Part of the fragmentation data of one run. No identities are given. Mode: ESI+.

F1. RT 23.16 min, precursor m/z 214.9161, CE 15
130.9507 592 / 149.9082 990 / 150.9189 999 / 155.8640 689 / 159.0462 703 / 178.9317 962

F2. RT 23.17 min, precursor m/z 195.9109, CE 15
120.9541 485 / 132.9001 485 / 132.9061 400 / 133.9088 571 / 139.0627 428 / 140.9495 999 / 149.9069 400 / 169.1007 485 / 192.8671 628

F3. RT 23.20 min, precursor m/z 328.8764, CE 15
170.9849 748 / 174.0100 713 / 210.8769 677 / 240.8164 695 / 242.8936 588 / 269.8338 999 / 272.8486 998 / 276.8586 802 / 278.8545 748 / 307.8483 677

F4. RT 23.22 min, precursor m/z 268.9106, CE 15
120.9551 363 / 122.9487 397 / 147.8530 454 / 154.0336 318 / 166.0611 329 / 192.8735 477 / 200.9259 352 / 210.8789 999 / 214.1192 352 / 222.1270 363

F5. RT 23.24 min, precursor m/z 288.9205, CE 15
132.9079 487 / 144.8672 561 / 167.9171 782 / 171.8716 612 / 190.8654 493 / 196.8759 510 / 201.8409 493 / 210.8789 858 / 212.8708 999 / 227.8765 765

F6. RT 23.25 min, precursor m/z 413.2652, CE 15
152.9848 340 / 188.8655 691 / 265.8087 797 / 267.8402 351 / 300.3242 510 / 316.7990 340 / 326.8006 344 / 350.6560 319 / 350.8109 320 / 413.2633 999

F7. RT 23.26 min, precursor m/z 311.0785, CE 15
115.0526 162 / 190.8741 201 / 209.8744 999 / 210.8734 605 / 227.8845 665 / 228.8838 123 / 245.8900 118 / 246.8814 142 / 250.9001 395 / 252.8936 308

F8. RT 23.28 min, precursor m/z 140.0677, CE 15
132.5095 999

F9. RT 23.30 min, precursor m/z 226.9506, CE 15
132.9046 670 / 133.9135 999 / 140.8928 234 / 141.8690 281 / 149.9082 484 / 150.9154 593 / 160.8889 241 / 179.9375 453 / 184.0943 258 / 209.9439 226

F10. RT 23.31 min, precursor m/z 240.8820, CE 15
107.0852 999 / 133.0523 553 / 135.9086 511 / 140.9585 755 / 149.9032 511 / 150.8947 488 / 155.0573 483 / 164.9046 755 / 179.8930 466 / 213.8602 488

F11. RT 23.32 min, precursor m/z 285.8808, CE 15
150.0153 80 / 192.8711 92 / 192.8755 119 / 204.9066 101 / 209.8738 999 / 210.8734 228 / 211.8686 197 / 212.8674 162 / 227.8822 179 / 245.8948 127

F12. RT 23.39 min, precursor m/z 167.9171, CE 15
132.0028 999

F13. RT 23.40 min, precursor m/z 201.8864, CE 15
134.8909 637 / 135.0767 904 / 143.9064 503 / 145.0908 999

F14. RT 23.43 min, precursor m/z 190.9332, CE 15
104.9599 119 / 107.0481 176 / 107.0717 190 / 116.9292 98 / 128.9465 176 / 132.9050 999 / 132.9640 141 / 133.0219 302 / 152.9162 98 / 186.9370 148

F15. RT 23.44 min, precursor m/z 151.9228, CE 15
131.3284 642 / 141.0235 999

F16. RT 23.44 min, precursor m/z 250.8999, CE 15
135.9098 434 / 142.9115 811 / 149.9071 792 / 150.9155 723 / 163.9213 547 / 168.9090 679 / 176.8967 999 / 191.9302 603 / 192.9125 489 / 194.9089 565

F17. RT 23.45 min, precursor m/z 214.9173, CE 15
112.9676 571 / 116.0518 855 / 121.1016 820 / 132.9026 714 / 136.9061 892 / 140.9197 848 / 146.0958 999 / 156.8922 571 / 168.0525 785 / 169.9162 820

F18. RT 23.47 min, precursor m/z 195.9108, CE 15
119.9073 677 / 120.0773 870 / 129.1089 774 / 129.9720 766 / 132.9060 677 / 134.9009 644 / 148.9092 741 / 157.8967 999 / 173.7845 806 / 188.8422 709

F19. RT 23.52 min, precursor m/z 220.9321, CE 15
132.9042 959 / 133.9117 759 / 134.8947 599 / 150.9135 839 / 151.9218 719 / 153.8811 559 / 188.8728 759 / 218.0901 999

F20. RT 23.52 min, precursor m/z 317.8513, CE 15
118.9203 439 / 130.9106 711 / 156.8914 469 / 228.9024 439 / 234.8655 424 / 258.8598 545 / 261.8331 999 / 270.0158 469 / 273.8212 439 / 286.7824 484

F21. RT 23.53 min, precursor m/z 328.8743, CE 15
135.0064 205 / 139.8873 205 / 151.9844 284 / 207.8780 271 / 220.8811 205 / 232.8259 404 / 249.8368 384 / 250.8438 384 / 271.8395 509 / 287.8499 999

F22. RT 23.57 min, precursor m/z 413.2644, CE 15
118.9217 553 / 158.9312 624 / 180.9418 660 / 230.8559 464 / 234.8729 535 / 262.7703 999 / 294.8367 518 / 323.8016 482 / 333.8229 518 / 370.7702 571

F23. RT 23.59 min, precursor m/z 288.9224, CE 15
129.8799 271 / 172.8613 999 / 180.8756 433 / 195.8679 303 / 210.8715 368 / 211.8849 281 / 213.8345 281 / 229.8811 422 / 231.8331 292 / 232.8292 303

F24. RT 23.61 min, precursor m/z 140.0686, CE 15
108.5579 999 / 132.3094 522

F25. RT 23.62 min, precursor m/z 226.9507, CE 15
119.9214 238 / 129.9116 157 / 132.9025 999 / 146.9766 151 / 149.9067 189 / 155.9484 189 / 168.8556 162 / 188.0717 275 / 190.9298 151 / 194.9058 135

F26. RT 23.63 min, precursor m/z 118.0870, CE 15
107.2809 410 / 113.9262 405 / 118.0839 999

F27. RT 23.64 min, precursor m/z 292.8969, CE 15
132.9042 765 / 156.8915 722 / 176.8920 553 / 190.8787 744 / 209.8712 608 / 209.8770 582 / 227.8786 999 / 234.8288 829 / 241.1807 510 / 241.8863 638

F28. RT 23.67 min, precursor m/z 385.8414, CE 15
112.1201 979 / 156.8891 719 / 159.9535 779 / 210.8413 699 / 248.8298 819 / 265.8087 919 / 266.7980 699 / 282.8026 939 / 323.8231 799 / 331.1285 999

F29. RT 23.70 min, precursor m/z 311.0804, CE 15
188.8663 94 / 191.8595 100 / 209.8722 999 / 210.8700 136 / 210.8772 230 / 211.8669 151 / 227.8852 329 / 250.8983 306 / 252.8957 115 / 268.9098 128

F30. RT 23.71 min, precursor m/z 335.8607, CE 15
171.8536 999 / 204.8321 552 / 214.9130 700 / 224.9101 488 / 233.8606 361 / 235.8530 371 / 249.8309 488 / 250.8358 456 / 257.8402 393 / 263.8277 371

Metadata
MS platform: Waters SYNAPT G2-S
